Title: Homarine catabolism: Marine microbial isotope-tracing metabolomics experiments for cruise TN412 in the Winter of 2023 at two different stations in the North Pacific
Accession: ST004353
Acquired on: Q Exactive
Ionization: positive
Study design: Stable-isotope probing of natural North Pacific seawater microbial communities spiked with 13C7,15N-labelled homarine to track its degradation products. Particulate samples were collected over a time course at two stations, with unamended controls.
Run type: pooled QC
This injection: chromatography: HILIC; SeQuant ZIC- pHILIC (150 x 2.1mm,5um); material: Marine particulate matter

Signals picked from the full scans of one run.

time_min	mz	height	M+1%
10.59	185.129	3.7e4	-
10.61	237.146	2.0e5	-
10.62	217.089	5.7e4	-
10.62	226.054	3.8e4	-
10.62	158.118	3.5e4	-
10.62	341.009	3.2e4	-
10.62	140.107	3.0e4	-
10.64	175.108	4.1e4	-
10.65	122.072	2.8e5	-
10.65	140.082	2.6e5	-
10.65	95.061	1.5e5	-
10.65	125.071	1.4e5	-
10.65	125.082	1.3e5	-
10.65	165.114	1.1e5	-
10.65	166.098	1.1e5	-
10.65	220.119	1.0e5	-
10.65	113.071	1.0e5	-
10.65	117.066	9.7e4	-
10.65	138.066	8.8e4	-
10.65	96.056	7.3e4	-
10.65	123.056	5.8e4	-
10.65	250.129	3.7e4	-
10.65	103.087	3.1e4	-
10.65	196.061	3.0e4	-
10.67	718.022	1.2e5	-
10.70	200.008	4.7e4	-
10.72	165.058	1.1e5	-
10.72	105.045	3.1e4	-
10.73	91.055	1.3e5	-
10.73	113.110	1.1e5	-
10.73	94.546	6.4e4	-
10.73	474.552	3.9e4	-
10.75	176.092	1.1e5	-
10.75	102.034	3.5e4	-
10.76	277.090	1.1e5	-
10.76	345.003	3.5e4	-
10.78	189.123	6.9e4	-
10.78	409.015	3.3e4	-
10.78	91.042	3.3e4	-
10.79	93.055	2.3e5	-
10.79	85.029	2.0e5	-
10.79	195.077	1.9e5	13
10.79	203.097	1.7e5	-
10.79	178.123	1.4e5	-
10.79	720.019	1.1e5	-
10.79	210.076	7.1e4	-
10.79	91.040	6.0e4	-
10.79	99.045	3.0e4	-
10.81	163.060	2.4e5	-
10.81	145.050	1.1e5	-
10.81	716.025	1.0e5	-
10.81	95.050	8.6e4	-
10.81	127.039	7.0e4	-
10.81	75.045	4.7e4	-
10.81	160.023	3.7e4	-
10.81	223.097	3.0e4	-
10.82	202.094	5.7e4	-
10.82	524.560	3.5e4	-
10.84	169.028	5.4e4	-
10.84	300.166	5.0e4	-
10.86	204.123	9.7e4	-
10.86	138.022	9.1e4	-
10.86	149.063	4.3e4	-
10.86	69.034	3.6e4	-
10.87	199.181	3.2e4	-
10.89	141.000	2.5e5	-
10.89	183.086	1.2e5	-
10.89	93.022	4.9e4	-
10.90	110.072	2.1e5	-
10.90	85.077	9.9e4	-
10.90	87.092	8.2e4	-
10.90	165.076	4.1e4	-
10.90	222.134	3.5e4	-
10.90	111.039	3.5e4	-
10.90	205.986	3.5e4	-
10.90	69.045	3.5e4	-
10.92	147.077	4.8e4	-
10.93	114.128	7.2e4	-
10.95	193.089	7.1e4	-
10.95	116.107	4.6e4	-
10.95	174.988	3.5e4	-
10.96	610.056	6.3e4	-
10.96	269.027	5.4e4	-
10.96	269.040	5.2e4	-
10.96	206.140	3.7e4	-
10.96	307.001	3.2e4	-
10.98	140.011	1.0e5	-
10.98	305.004	5.8e4	-
10.98	250.068	5.6e4	-
10.98	155.010	3.6e4	-
10.98	90.526	3.0e4	-
10.98	580.558	2.9e4	-
10.99	173.021	1.8e5	-
10.99	715.564	7.6e4	-
10.99	158.118	7.6e4	-
10.99	163.079	4.3e4	-
10.99	150.080	3.7e4	-
10.99	142.004	3.2e4	-
11.01	289.139	2.4e5	17
11.01	104.074	1.3e5	-
11.01	151.083	1.1e5	-
11.01	558.052	6.7e4	-
11.01	103.071	4.5e4	-
11.01	98.061	4.0e4	-
11.01	207.984	3.5e4	-
11.03	168.096	1.0e5	-
11.03	134.081	9.3e4	-
11.03	275.135	5.2e4	-
11.03	122.085	4.2e4	-
11.03	276.156	3.0e4	-
11.04	162.076	2.6e5	-
11.04	658.067	2.4e5	-
11.04	445.055	1.7e5	-
11.04	720.056	1.2e5	-
11.04	167.093	1.1e5	-
11.04	553.559	1.0e5	-
11.04	167.087	7.9e4	-
11.04	164.077	7.2e4	-
11.04	88.064	6.5e4	-
11.04	524.561	5.3e4	-
11.04	67.055	4.9e4	-
11.04	230.047	4.7e4	-
11.04	601.069	4.3e4	-
11.04	528.554	3.5e4	-
11.04	73.065	3.4e4	-
11.04	103.051	3.3e4	-
11.04	160.023	3.1e4	-
11.06	419.552	2.1e5	-
11.06	311.549	1.1e5	-
11.06	664.058	9.8e4	-
11.06	421.549	8.2e4	-
11.06	394.048	7.5e4	-
11.06	117.955	6.0e4	-
11.06	525.559	5.3e4	-
11.06	195.011	5.1e4	-
11.06	874.571	4.7e4	-
11.06	422.548	4.6e4	-
11.07	265.177	6.7e4	-
11.07	527.556	5.4e4	-
11.07	578.562	3.9e4	-
11.09	712.568	1.0e5	-
11.09	164.092	1.0e5	-
11.09	95.050	7.7e4	-
11.09	449.049	5.6e4	-
11.09	716.563	5.2e4	-
11.09	548.066	4.5e4	-
11.09	392.288	3.2e4	-
11.10	364.552	1.0e5	-
11.10	341.045	9.5e4	-
11.10	73.035	5.2e4	-
11.12	660.064	2.9e5	12
11.12	395.048	2.6e5	-
11.12	418.554	2.0e5	-
11.12	609.057	1.9e5	-
11.12	289.041	1.3e5	-
11.12	713.567	1.1e5	-
11.12	310.550	7.7e4	-
11.12	552.560	7.5e4	-
11.12	313.546	7.4e4	-
11.12	97.089	6.6e4	-
11.12	232.044	6.4e4	-
11.12	869.081	5.0e4	-
11.12	183.984	4.9e4	-
11.12	168.954	4.6e4	-
11.12	101.108	4.0e4	-
11.12	475.551	3.5e4	-
11.12	725.049	3.1e4	-
11.13	181.038	2.5e5	-
11.13	873.075	2.2e5	-
11.13	656.070	1.4e5	-
11.13	417.555	1.3e5	-
11.13	549.065	1.3e5	-
11.13	871.078	1.1e5	-
11.13	164.960	9.5e4	-
11.13	526.558	7.6e4	-
11.13	416.556	7.0e4	-
11.13	367.548	6.5e4	-
11.13	502.051	6.0e4	-
11.13	819.073	5.2e4	-
11.13	474.553	4.8e4	-
11.13	555.556	4.4e4	-
11.13	738.571	4.2e4	-
11.13	211.984	4.1e4	-
11.13	64.017	3.7e4	-
11.13	105.091	3.1e4	-
11.15	450.048	2.8e5	-
11.15	874.074	2.7e5	66
11.15	495.063	2.7e5	-
11.15	872.077	2.3e5	-
11.15	389.056	2.1e5	-
11.15	603.066	1.6e5	-
11.15	420.551	1.4e5	-
11.15	870.079	1.2e5	-
11.15	714.566	1.2e5	-
11.15	366.549	1.2e5	-
11.15	71.038	1.2e5	-
11.15	505.048	1.1e5	-
11.15	604.065	1.0e5	-
11.15	472.556	9.6e4	-
11.15	363.554	9.0e4	-
11.15	611.055	8.3e4	-
11.15	397.045	8.0e4	-
11.15	714.031	5.9e4	-
11.15	739.569	5.4e4	-
11.15	314.544	5.4e4	-
11.15	654.073	5.1e4	-
11.15	343.006	4.7e4	-
11.15	741.566	4.6e4	-
11.15	390.055	4.6e4	-
11.17	339.048	2.2e5	-
11.17	662.061	2.0e5	-
11.17	365.550	1.5e5	-
11.17	337.051	9.3e4	-
11.17	711.569	8.1e4	-
11.17	198.004	7.7e4	-
11.17	471.557	7.4e4	-
11.17	710.571	4.9e4	-
11.17	821.070	4.4e4	-
11.17	666.055	4.2e4	-
11.17	160.023	3.3e4	-
11.17	73.533	3.0e4	-
11.18	344.042	1.2e5	-
11.18	312.547	1.0e5	-
11.18	392.052	1.0e5	-
11.18	166.957	9.7e4	-
11.18	156.978	7.7e4	-
11.18	470.559	7.7e4	-
11.18	452.045	7.6e4	-
11.18	554.557	6.9e4	-
11.18	234.041	3.9e4	-
11.18	134.100	3.5e4	-
11.18	112.421	3.3e4	-
11.18	90.061	3.3e4	-
11.18	170.010	3.3e4	-
11.18	128.983	3.2e4	-
11.20	170.994	1.3e5	-
11.20	172.991	1.2e5	-
11.20	473.554	1.0e5	-
11.20	179.102	9.3e4	-
11.20	115.123	7.4e4	-
11.20	96.081	6.5e4	-
11.20	443.058	6.3e4	-
11.20	579.560	4.6e4	-
11.20	132.984	3.6e4	-
11.20	83.038	3.5e4	-
11.20	199.181	3.3e4	-
11.21	180.105	1.2e5	-
11.21	150.076	7.2e4	-
11.21	174.995	4.1e4	-
11.23	130.086	7.6e4	-
11.23	170.958	6.2e4	-
11.23	193.127	5.7e4	-
11.23	181.986	5.2e4	-
11.24	196.007	2.9e5	-
11.24	156.984	2.6e5	-
11.24	198.011	1.2e5	-
11.24	158.981	1.2e5	-
11.24	175.108	1.2e5	-
11.24	168.961	9.3e4	-
11.24	191.103	8.2e4	-
11.24	191.074	5.1e4	-
11.26	115.958	1.7e5	-
11.26	173.092	1.3e5	-
11.26	161.092	1.1e5	-
11.26	102.055	8.6e4	-
11.26	94.546	7.5e4	-
11.26	250.129	6.3e4	-
11.26	209.987	4.9e4	-
11.26	200.008	4.8e4	-
11.26	274.274	4.8e4	-
11.26	429.137	3.3e4	-
11.26	253.188	3.3e4	-
11.27	104.107	2.4e5	-
11.27	159.017	1.9e5	-
11.27	253.142	1.8e5	-
11.27	74.061	1.4e5	-
11.27	198.097	1.4e5	-
11.27	192.087	1.1e5	-
11.27	210.076	1.0e5	-
11.27	289.929	8.4e4	-
11.27	161.014	6.2e4	-
11.27	291.926	6.0e4	-
11.27	159.936	5.2e4	-
11.27	60.058	4.4e4	-
11.27	158.081	3.5e4	-
11.27	82.066	3.2e4	-
11.27	119.988	3.0e4	-
11.29	132.102	2.0e5	-
11.29	97.076	1.1e5	-
11.29	80.948	1.0e5	-
11.29	99.980	9.3e4	-
11.29	236.149	9.2e4	-
11.29	117.066	8.1e4	-
11.29	174.087	8.0e4	-
11.29	198.965	7.9e4	-
11.29	200.962	7.5e4	-
11.29	294.885	6.8e4	-
11.29	296.882	5.9e4	-
11.29	117.991	5.6e4	-
11.29	157.939	5.5e4	-
11.29	204.054	5.4e4	-
11.29	278.141	5.2e4	-
11.29	112.051	4.8e4	-
11.29	252.904	4.7e4	-
11.29	123.067	4.7e4	-
11.29	174.113	4.2e4	-
11.29	356.118	4.2e4	-
11.29	163.098	4.1e4	-
11.29	82.946	3.8e4	-
11.29	223.096	3.6e4	-
11.29	101.978	3.2e4	-
11.31	141.000	2.8e5	-
11.31	98.072	2.8e5	-
11.31	112.087	1.5e5	-
11.31	101.071	1.3e5	-
11.31	95.061	9.2e4	-
11.31	122.072	8.1e4	-
11.31	103.051	4.5e4	-
11.31	290.269	4.3e4	-
11.31	128.082	4.2e4	-
11.31	244.118	3.9e4	-
11.31	116.071	3.9e4	-
11.31	160.097	3.6e4	-
11.31	138.066	3.4e4	-
11.31	144.102	3.1e4	-
11.31	195.088	3.0e4	-
11.32	294.155	1.4e5	-
11.32	272.970	1.1e5	-
11.32	215.089	3.7e4	-
11.32	83.536	3.6e4	-
11.32	226.053	3.3e4	-
11.32	213.094	3.3e4	-
11.32	275.091	3.2e4	-
11.32	247.129	3.1e4	-
11.34	117.055	2.4e5	-
11.34	198.997	1.0e5	-
11.34	106.087	9.1e4	-
11.34	95.050	9.0e4	-
11.34	200.994	5.5e4	-
11.34	60.058	5.4e4	-
11.34	139.972	5.2e4	-
11.34	105.045	3.8e4	-
11.34	214.975	3.8e4	-
11.34	150.027	3.0e4	-
11.34	247.140	2.9e4	-
11.35	91.055	1.3e5	-
11.35	140.004	7.3e4	-
11.35	240.023	4.8e4	-
11.35	166.098	3.7e4	-
11.35	125.108	3.6e4	-
11.35	142.086	3.4e4	-
11.35	153.077	3.3e4	-
11.37	339.345	1.5e5	-
11.37	194.052	3.1e4	-
11.38	155.982	8.7e4	-
11.38	239.985	4.7e4	-
11.38	238.989	4.0e4	-
11.40	113.110	1.0e5	-
11.40	269.035	7.9e4	-
11.40	220.133	5.5e4	-
11.40	127.073	3.7e4	-
11.41	140.004	7.6e4	-
11.41	182.067	7.0e4	-
11.41	146.081	3.5e4	-
11.41	193.134	3.5e4	-
11.43	140.082	6.1e4	-
11.43	161.063	6.1e4	-
11.43	112.050	3.8e4	-
11.43	87.092	3.6e4	-
11.45	75.056	2.3e5	-
11.45	60.064	1.7e5	-
11.45	169.986	8.2e4	-
11.45	180.073	8.0e4	-
11.45	76.076	6.4e4	-
11.46	99.045	4.8e4	-
11.48	220.118	1.2e5	-
11.48	91.055	1.1e5	-
11.48	101.108	6.0e4	-
11.48	216.123	5.4e4	-
11.48	107.071	4.0e4	-
11.48	227.976	3.8e4	-
11.48	233.063	3.6e4	-
11.48	241.019	3.5e4	-
11.48	187.984	3.5e4	-
11.48	241.004	3.4e4	-
11.48	165.113	3.3e4	-
11.48	207.029	3.3e4	-
11.49	230.045	1.7e5	-
11.49	218.139	1.3e5	-
11.49	246.110	1.1e5	-
11.49	148.004	1.1e5	-
11.49	189.018	8.5e4	-
11.49	230.079	7.6e4	-
11.49	353.936	5.4e4	-
11.49	229.010	4.7e4	-
11.49	183.161	4.5e4	-
11.49	91.052	3.7e4	-
11.49	90.526	3.6e4	-
11.49	143.030	3.5e4	-
11.49	188.055	3.5e4	-
